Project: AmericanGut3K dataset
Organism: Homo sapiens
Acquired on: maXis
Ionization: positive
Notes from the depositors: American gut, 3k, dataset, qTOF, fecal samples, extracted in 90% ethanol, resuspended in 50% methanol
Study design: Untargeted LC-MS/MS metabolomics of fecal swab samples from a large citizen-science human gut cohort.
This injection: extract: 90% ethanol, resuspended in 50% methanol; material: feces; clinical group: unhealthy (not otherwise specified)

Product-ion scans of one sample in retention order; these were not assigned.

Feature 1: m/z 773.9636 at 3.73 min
data <- data.frame(moz = c(87.0421, 89.0587, 133.0856, 134.0911, 177.1095, 349.1803, 437.2397, 481.2570, 525.2886, 613.3396, 765.4567, 766.4459, 771.4003, 773.9646),
  intensity = c(20, 100, 79, 21, 50, 24, 28, 33, 31, 29, 26, 26, 25, 89))

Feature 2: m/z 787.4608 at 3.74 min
data <- data.frame(moz = c(89.0593, 133.0840, 177.1123, 221.1362, 287.1499, 393.2111, 525.2914, 776.4398, 776.9456, 777.4528, 784.4263, 784.9507, 785.4522, 785.9553),
  intensity = c(100, 99, 33, 18, 18, 16, 18, 45, 28, 21, 34, 81, 60, 52))

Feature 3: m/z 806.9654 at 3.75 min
data <- data.frame(moz = c(87.0452, 89.0585, 131.0706, 133.0845, 177.1110, 221.1366, 371.2229, 569.3171, 795.9794, 796.4798, 798.4631, 798.9496, 804.4905, 806.9610),
  intensity = c(20, 100, 24, 77, 54, 26, 19, 16, 32, 30, 54, 33, 36, 98))

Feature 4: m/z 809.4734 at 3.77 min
data <- data.frame(moz = c(87.0427, 89.0577, 133.0858, 177.1102, 327.2029, 371.2307, 481.2676, 525.2819, 798.4676, 798.9561, 806.4321, 806.9593, 807.4658, 807.9681),
  intensity = c(19, 75, 61, 63, 24, 21, 25, 18, 16, 16, 57, 100, 76, 29))

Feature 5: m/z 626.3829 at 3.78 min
data <- data.frame(moz = c(80.0544, 89.0590, 133.0842, 155.0981, 177.1114, 199.1221, 245.9327, 478.9914, 529.3869, 541.0036, 622.0341, 623.0325, 624.0306, 624.3548),
  intensity = c(5, 20, 19, 5, 10, 9, 6, 4, 5, 5, 6, 100, 24, 8))

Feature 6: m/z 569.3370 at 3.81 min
data <- data.frame(moz = c(87.0422, 89.0594, 99.0427, 131.0683, 133.0852, 177.1118, 178.1120, 195.1192, 221.1374, 283.1727, 327.2024, 371.2277, 459.2821, 481.2667),
  intensity = c(7, 96, 7, 10, 100, 45, 8, 7, 9, 10, 12, 6, 7, 7))

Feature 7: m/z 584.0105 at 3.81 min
data <- data.frame(moz = c(87.0417, 89.0587, 111.0469, 131.0695, 133.0857, 177.1108, 239.1506, 283.1747, 327.1940, 393.2157, 503.3124, 525.2943, 569.3099, 582.3403),
  intensity = c(11, 85, 9, 10, 100, 29, 7, 15, 11, 9, 13, 12, 12, 7))

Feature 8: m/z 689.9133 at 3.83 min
data <- data.frame(moz = c(89.0603, 133.0844, 155.0955, 177.1101, 254.1449, 678.9231, 679.4220, 681.3947, 681.9024, 682.3920, 687.3776, 687.4345, 687.9434, 689.9095),
  intensity = c(48, 57, 18, 19, 27, 24, 12, 25, 22, 18, 10, 52, 36, 100))

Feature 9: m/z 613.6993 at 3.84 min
data <- data.frame(moz = c(89.0584, 131.0687, 133.0846, 155.0704, 175.0940, 177.1103, 180.1000, 221.1377, 459.2872, 481.2582, 525.2838, 569.3156, 611.3226, 612.0190),
  intensity = c(100, 13, 87, 10, 14, 45, 10, 21, 9, 12, 11, 23, 15, 15))

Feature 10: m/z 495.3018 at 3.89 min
data <- data.frame(moz = c(89.0577, 102.0687, 124.0821, 133.0840, 144.0761, 166.0912, 177.1111, 188.1029, 221.1428, 243.1542, 396.3267, 397.3242, 414.3392, 415.3406),
  intensity = c(25, 7, 9, 32, 9, 8, 19, 6, 7, 14, 47, 10, 100, 23))

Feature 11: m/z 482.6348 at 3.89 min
data <- data.frame(moz = c(89.0588, 90.0641, 133.0862, 144.0769, 146.0943, 155.0974, 166.0914, 177.1115, 188.1017, 195.1174, 199.1271, 221.1386, 232.1323, 243.1581),
  intensity = c(57, 12, 100, 17, 13, 27, 22, 36, 17, 15, 19, 26, 13, 12))

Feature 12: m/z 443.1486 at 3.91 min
data <- data.frame(moz = c(106.0637, 115.0512, 128.0503, 143.0807, 144.0832, 160.0415, 191.0815, 280.1545, 304.1121, 324.1378, 429.1382, 437.1678, 438.1595),
  intensity = c(3, 3, 4, 100, 10, 6, 5, 33, 5, 5, 3, 6, 3))

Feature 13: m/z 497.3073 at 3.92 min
data <- data.frame(moz = c(89.0582, 102.0682, 124.0794, 131.0696, 133.0872, 134.0885, 168.1017, 177.1117, 221.1447, 303.1331, 414.3434, 416.3498, 494.3052, 497.3144),
  intensity = c(100, 22, 30, 23, 58, 25, 31, 64, 24, 22, 35, 26, 18, 19))

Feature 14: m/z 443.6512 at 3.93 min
data <- data.frame(moz = c(106.0635, 115.0510, 128.0529, 143.0806, 144.0837, 160.0442, 234.1482, 280.1537, 281.1588, 304.1127, 324.1367, 349.1337, 428.1335, 437.1684),
  intensity = c(4, 5, 5, 100, 8, 11, 10, 40, 11, 7, 7, 4, 6, 5))

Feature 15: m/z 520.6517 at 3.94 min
data <- data.frame(moz = c(89.0579, 102.0665, 124.0815, 131.0672, 133.0846, 142.9376, 155.0995, 177.1126, 199.1260, 221.1395, 254.1455, 265.1606, 367.1323, 503.2116),
  intensity = c(100, 30, 26, 14, 87, 9, 53, 53, 40, 24, 10, 10, 9, 9))

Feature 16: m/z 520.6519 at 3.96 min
data <- data.frame(moz = c(80.0534, 89.0584, 102.0673, 117.0937, 124.0808, 133.0843, 146.0915, 155.0982, 177.1116, 199.1285, 201.0694, 221.1384, 508.2859, 518.3018),
  intensity = c(17, 46, 46, 14, 26, 100, 10, 34, 69, 12, 11, 18, 10, 10))

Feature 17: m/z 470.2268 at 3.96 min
data <- data.frame(moz = c(124.0851, 143.0869, 169.0940, 213.1103, 219.1770, 287.1342, 318.2425, 345.1446, 346.1463, 347.1086, 347.1505, 354.2504, 417.7635, 470.2294),
  intensity = c(8, 9, 8, 7, 9, 6, 6, 100, 22, 12, 9, 6, 8, 36))

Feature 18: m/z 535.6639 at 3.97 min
data <- data.frame(moz = c(80.0546, 89.0590, 102.0661, 124.0796, 133.0842, 144.0713, 146.0914, 155.1011, 177.1126, 178.1172, 190.1208, 199.1250, 210.1175, 221.1375),
  intensity = c(34, 100, 16, 33, 96, 13, 22, 32, 19, 13, 12, 20, 13, 27))

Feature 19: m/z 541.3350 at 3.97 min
data <- data.frame(moz = c(80.0529, 89.0588, 102.0668, 124.0801, 133.0851, 144.0783, 155.0984, 166.0901, 168.1055, 177.1095, 210.1127, 221.1379, 243.1516, 265.1678),
  intensity = c(18, 100, 15, 19, 80, 33, 40, 50, 20, 69, 40, 29, 31, 20))

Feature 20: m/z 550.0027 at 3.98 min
data <- data.frame(moz = c(80.0522, 87.0450, 89.0594, 90.0623, 102.0680, 117.0900, 124.0780, 133.0851, 144.0777, 155.0993, 177.1111, 199.1250, 221.1371, 265.1640),
  intensity = c(14, 10, 90, 11, 16, 15, 16, 100, 10, 28, 82, 25, 52, 22))

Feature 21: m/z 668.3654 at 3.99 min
data <- data.frame(moz = c(133.0853, 150.0903, 151.0964, 177.1115, 180.0997, 207.1133, 233.1643, 275.1775, 293.1818, 372.1942, 525.2714, 624.3757, 666.3505, 668.3656),
  intensity = c(4, 8, 5, 8, 4, 4, 7, 13, 5, 5, 6, 6, 26, 100))

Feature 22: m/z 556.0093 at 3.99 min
data <- data.frame(moz = c(80.0549, 89.0594, 122.0672, 133.0837, 155.1000, 166.0903, 168.1077, 177.1114, 188.1048, 199.1265, 221.1426, 309.1958, 393.2022, 553.2425),
  intensity = c(17, 88, 15, 100, 25, 24, 43, 58, 20, 34, 18, 22, 18, 18))

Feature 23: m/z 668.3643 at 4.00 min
data <- data.frame(moz = c(89.0573, 150.0881, 178.0907, 207.1130, 233.1668, 251.1025, 275.1747, 276.1776, 293.1795, 376.1868, 527.1542, 624.3702, 666.3606, 668.3674),
  intensity = c(7, 17, 4, 7, 4, 5, 18, 7, 7, 5, 9, 6, 5, 100))

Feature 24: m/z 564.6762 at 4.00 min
data <- data.frame(moz = c(89.0590, 102.0669, 124.0794, 133.0837, 144.0742, 146.0947, 155.0984, 175.0934, 177.1113, 199.1236, 221.1404, 243.1499, 265.1649, 529.3388),
  intensity = c(100, 49, 43, 67, 20, 30, 60, 14, 67, 27, 33, 16, 17, 12))

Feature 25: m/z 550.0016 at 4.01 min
data <- data.frame(moz = c(80.0551, 89.0588, 102.0661, 124.0780, 133.0863, 143.0761, 155.1000, 161.1286, 177.1096, 210.1120, 221.1410, 353.2157, 426.2368, 548.1948),
  intensity = c(26, 63, 28, 14, 100, 12, 37, 17, 55, 13, 13, 12, 11, 11))

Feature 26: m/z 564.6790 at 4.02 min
data <- data.frame(moz = c(89.0575, 102.0678, 124.0791, 133.0851, 144.0746, 155.0987, 168.1060, 177.1088, 199.1214, 265.1645, 453.2532, 455.4908, 473.8197, 561.3466),
  intensity = c(82, 13, 25, 67, 16, 42, 21, 100, 24, 14, 14, 14, 15, 26))

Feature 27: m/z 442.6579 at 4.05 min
data <- data.frame(moz = c(115.0739, 128.0538, 133.0838, 134.0964, 142.0149, 143.0807, 160.0415, 169.1069, 189.0713, 304.1144, 319.1986, 324.1402, 333.0897, 438.1427),
  intensity = c(7, 10, 12, 6, 8, 100, 39, 6, 7, 9, 6, 12, 7, 6))

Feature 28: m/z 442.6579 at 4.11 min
data <- data.frame(moz = c(114.0359, 115.0740, 126.0898, 143.0813, 146.0601, 160.0423, 161.0430, 187.1082, 201.0630, 304.1144, 305.1140, 333.0858, 425.2860, 437.1651),
  intensity = c(14, 12, 10, 100, 11, 40, 9, 9, 10, 25, 11, 10, 13, 10))

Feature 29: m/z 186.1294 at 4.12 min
data <- data.frame(moz = c(84.9585, 89.0396, 95.0057, 107.0533, 118.9708, 119.9586, 127.0934, 128.9489, 141.9616, 145.1039, 163.1134, 181.1267, 182.1251, 186.1308),
  intensity = c(7, 12, 7, 23, 6, 8, 16, 6, 8, 25, 100, 26, 14, 7))

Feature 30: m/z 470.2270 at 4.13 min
data <- data.frame(moz = c(133.0854, 187.0983, 211.1495, 298.2003, 301.1534, 302.1592, 355.2719, 371.2589, 374.0678, 411.0212, 453.2440, 468.2464, 468.3685, 470.2272),
  intensity = c(8, 8, 6, 7, 100, 15, 11, 7, 7, 7, 11, 12, 6, 24))

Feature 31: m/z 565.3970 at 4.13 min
data <- data.frame(moz = c(144.0724, 159.1180, 183.1120, 185.0536, 302.1441, 345.1582, 379.1948, 447.1959, 471.2134, 477.2638, 531.8116, 563.3014, 563.3450, 565.3936),
  intensity = c(4, 4, 4, 4, 4, 4, 5, 4, 5, 5, 5, 8, 6, 100))

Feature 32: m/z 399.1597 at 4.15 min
data <- data.frame(moz = c(87.0317, 94.0635, 115.0495, 126.0929, 143.0813, 144.0816, 145.0938, 146.0603, 174.0565, 304.1209, 324.1381, 380.0993, 397.2297, 397.3235),
  intensity = c(6, 5, 9, 8, 100, 6, 8, 5, 6, 12, 6, 5, 11, 6))

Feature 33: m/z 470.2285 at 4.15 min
data <- data.frame(moz = c(83.0846, 124.0743, 160.0775, 178.0748, 199.0099, 221.1577, 273.1641, 301.1540, 302.1600, 353.2711, 371.2577, 373.2459, 452.2753, 470.2221),
  intensity = c(9, 8, 11, 9, 8, 8, 11, 100, 14, 9, 12, 8, 8, 22))

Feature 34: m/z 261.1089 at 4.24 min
data <- data.frame(moz = c(88.0761, 155.1039, 168.0812, 175.0874, 184.1189, 188.0569, 199.0098, 209.1271, 214.2116, 215.0168, 215.0545, 215.0824, 244.1731, 261.1112),
  intensity = c(10, 5, 7, 8, 6, 8, 7, 6, 11, 7, 7, 8, 10, 100))

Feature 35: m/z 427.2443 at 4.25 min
data <- data.frame(moz = c(187.1444, 210.1178, 212.0702, 223.1507, 244.8373, 251.1810, 261.1223, 277.2225, 311.2343, 333.1861, 361.1432, 387.1177, 407.1155, 427.2443),
  intensity = c(8, 8, 7, 7, 8, 7, 7, 8, 7, 12, 8, 14, 8, 100))

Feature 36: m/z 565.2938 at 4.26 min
data <- data.frame(moz = c(106.0734, 124.0815, 188.0733, 189.0326, 350.9742, 386.2652, 387.2440, 547.2809, 547.3363, 548.2907, 549.2896, 563.1636, 563.3419, 565.2968),
  intensity = c(11, 13, 11, 13, 11, 14, 18, 100, 16, 32, 19, 13, 23, 47))

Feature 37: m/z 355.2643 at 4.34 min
data <- data.frame(moz = c(95.0853, 105.0676, 131.0834, 133.0980, 135.1125, 145.1021, 147.1119, 157.1038, 159.1164, 173.1288, 195.1379, 201.1295, 353.2269, 355.2628),
  intensity = c(12, 18, 14, 12, 12, 21, 12, 12, 15, 13, 16, 12, 16, 100))

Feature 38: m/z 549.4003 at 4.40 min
data <- data.frame(moz = c(171.1166, 173.0603, 233.1398, 300.1844, 301.1913, 355.2623, 388.2818, 445.2263, 508.2866, 536.6001, 546.3262, 547.3496, 547.3838, 549.4059),
  intensity = c(7, 7, 7, 9, 13, 8, 9, 12, 8, 10, 7, 13, 8, 100))

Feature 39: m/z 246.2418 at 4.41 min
data <- data.frame(moz = c(88.0770, 106.0845, 107.0833, 124.0819, 133.1004, 200.9852, 205.1260, 211.0966, 213.0169, 219.1212, 222.1473, 228.2343, 238.1376, 246.2387),
  intensity = c(4, 8, 3, 4, 4, 4, 4, 3, 3, 2, 4, 3, 4, 100))

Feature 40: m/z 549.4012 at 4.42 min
data <- data.frame(moz = c(119.1033, 144.0619, 171.1176, 175.1164, 207.1108, 221.0692, 325.1190, 335.0890, 493.9904, 509.1759, 529.2590, 547.3325, 547.3711, 549.4014),
  intensity = c(6, 6, 5, 7, 6, 5, 6, 5, 9, 6, 6, 6, 7, 100))

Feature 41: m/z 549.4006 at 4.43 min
data <- data.frame(moz = c(119.0819, 196.2003, 321.1715, 343.8353, 367.0837, 451.1818, 477.0534, 529.3353, 531.3989, 546.3420, 547.2136, 547.2967, 547.3511, 549.4016),
  intensity = c(9, 7, 8, 8, 7, 7, 9, 7, 8, 9, 9, 11, 31, 100))

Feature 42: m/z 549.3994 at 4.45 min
data <- data.frame(moz = c(89.0598, 119.0728, 146.0928, 147.1162, 175.1204, 177.1091, 184.0738, 184.1217, 211.0887, 221.7700, 360.1178, 547.2045, 547.3398, 549.3997),
  intensity = c(8, 6, 6, 5, 6, 9, 7, 6, 5, 6, 5, 5, 12, 100))

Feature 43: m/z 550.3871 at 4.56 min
data <- data.frame(moz = c(159.0775, 175.1162, 177.1086, 199.1469, 241.1157, 254.2076, 339.2632, 471.3339, 497.3377, 515.3406, 532.3732, 533.3932, 547.3556, 548.3605),
  intensity = c(39, 39, 22, 25, 30, 24, 30, 22, 65, 53, 100, 33, 25, 22))

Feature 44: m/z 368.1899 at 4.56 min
data <- data.frame(moz = c(79.0565, 91.0560, 109.1004, 122.0269, 151.1445, 165.0885, 187.1471, 211.0490, 253.1948, 257.0580, 305.1959, 308.1591, 322.1858, 368.1931),
  intensity = c(15, 12, 18, 12, 9, 9, 18, 9, 12, 9, 9, 9, 13, 100))

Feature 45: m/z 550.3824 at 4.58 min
data <- data.frame(moz = c(134.1029, 159.0768, 192.0538, 211.1454, 239.1833, 254.2002, 310.1449, 431.3292, 471.3528, 497.3453, 532.3900, 533.3815, 548.3105, 548.3824),
  intensity = c(51, 62, 58, 58, 55, 69, 49, 51, 87, 87, 59, 93, 100, 73))

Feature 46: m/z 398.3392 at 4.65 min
data <- data.frame(moz = c(88.0738, 103.0473, 155.0868, 175.1581, 198.0772, 209.0159, 299.2568, 363.3032, 377.0027, 379.2271, 381.3161, 383.2331, 396.3245, 398.3440),
  intensity = c(2, 2, 2, 2, 2, 3, 3, 2, 4, 3, 3, 4, 4, 100))

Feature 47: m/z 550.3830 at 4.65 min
data <- data.frame(moz = c(95.0841, 124.0769, 130.0916, 133.0869, 144.0761, 175.1174, 261.1815, 339.2728, 393.2116, 440.2466, 497.3233, 498.3463, 514.3610, 547.3285),
  intensity = c(43, 39, 43, 43, 38, 43, 54, 59, 35, 39, 100, 40, 60, 40))

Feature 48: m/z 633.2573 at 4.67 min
data <- data.frame(moz = c(176.1539, 238.1147, 252.1007, 267.1063, 299.1341, 300.1336, 317.1364, 319.1484, 327.1363, 341.1274, 417.1846, 539.2820, 623.7282, 633.2615),
  intensity = c(12, 13, 15, 14, 56, 12, 16, 13, 14, 12, 15, 12, 12, 100))

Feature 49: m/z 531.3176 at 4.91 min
data <- data.frame(moz = c(91.0589, 92.0556, 109.0965, 125.0952, 144.0998, 147.0544, 178.0523, 285.0846, 401.3398, 429.2089, 443.2449, 493.3290, 528.3546, 529.3634),
  intensity = c(66, 68, 57, 70, 68, 64, 62, 77, 77, 66, 70, 60, 100, 92))

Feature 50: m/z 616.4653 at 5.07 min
data <- data.frame(moz = c(204.9750, 243.9394, 246.9180, 274.9314, 285.9474, 309.9558, 329.9541, 331.9518, 351.9536, 393.9688, 413.9812, 540.0005, 599.4335, 616.4669),
  intensity = c(40, 56, 53, 35, 59, 43, 40, 50, 43, 68, 34, 73, 48, 100))

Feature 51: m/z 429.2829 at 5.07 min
data <- data.frame(moz = c(147.1102, 151.1054, 197.1287, 252.0361, 324.1639, 355.2614, 366.2661, 367.2392, 367.3198, 369.2635, 373.9772, 375.2528, 427.2751, 429.2832),
  intensity = c(8, 10, 7, 7, 8, 9, 7, 7, 8, 12, 7, 13, 7, 100))

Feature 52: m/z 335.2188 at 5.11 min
data <- data.frame(moz = c(78.9380, 123.1191, 136.0528, 159.1163, 161.0961, 181.1579, 197.1869, 203.1294, 293.2133, 310.8910, 315.7925, 333.2040, 333.2793, 335.2151),
  intensity = c(6, 13, 7, 6, 6, 10, 10, 6, 7, 6, 8, 86, 8, 100))

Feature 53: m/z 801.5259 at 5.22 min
data <- data.frame(moz = c(411.2504, 412.2522, 413.2639, 414.2688, 799.5143, 801.5292),
  intensity = c(100, 30, 21, 6, 4, 4))

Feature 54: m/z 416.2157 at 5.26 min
data <- data.frame(moz = c(107.0851, 119.0841, 120.0891, 129.0521, 133.0668, 135.0813, 147.0620, 161.1307, 281.1356),
  intensity = c(5, 100, 13, 6, 3, 21, 6, 4, 7))

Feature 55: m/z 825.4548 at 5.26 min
data <- data.frame(moz = c(119.0839, 121.0983, 135.0866, 142.0281, 281.1409, 381.3159, 401.2388, 415.2100, 432.1670, 437.1921, 438.1363, 438.1882, 640.8703, 672.7064),
  intensity = c(10, 8, 14, 7, 8, 7, 7, 26, 8, 100, 9, 26, 7, 7))

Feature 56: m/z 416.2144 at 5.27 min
data <- data.frame(moz = c(119.0851, 120.0885, 129.0539, 133.0635, 135.0804, 136.0828, 147.0636, 381.2729, 381.3162, 416.2107),
  intensity = c(100, 14, 5, 4, 22, 4, 3, 3, 3, 4))

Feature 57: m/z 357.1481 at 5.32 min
data <- data.frame(moz = c(110.0701, 162.9931, 193.0493, 193.1189, 215.1783, 233.2285, 242.2244, 278.2526, 314.1655, 315.1883, 332.1949, 333.1876, 355.2602, 357.1497),
  intensity = c(7, 6, 6, 6, 5, 5, 5, 6, 6, 5, 10, 6, 12, 100))

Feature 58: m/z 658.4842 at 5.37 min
data <- data.frame(moz = c(117.0909, 124.0842, 135.1106, 175.1318, 176.1304, 233.1706, 234.1739, 291.2184, 343.1392, 349.2630, 493.2532, 499.1686, 616.1678, 656.3379),
  intensity = c(100, 8, 6, 42, 10, 22, 8, 12, 11, 7, 6, 6, 6, 8))

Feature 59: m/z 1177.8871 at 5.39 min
data <- data.frame(moz = c(357.2788, 358.2823, 375.2890, 749.5719, 785.5933, 786.5967, 787.5983),
  intensity = c(100, 23, 9, 3, 33, 18, 5))

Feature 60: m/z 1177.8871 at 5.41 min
data <- data.frame(moz = c(357.2781, 358.2814, 359.2896, 375.2912, 785.5934, 786.5964, 787.5970),
  intensity = c(100, 23, 3, 8, 32, 17, 6))
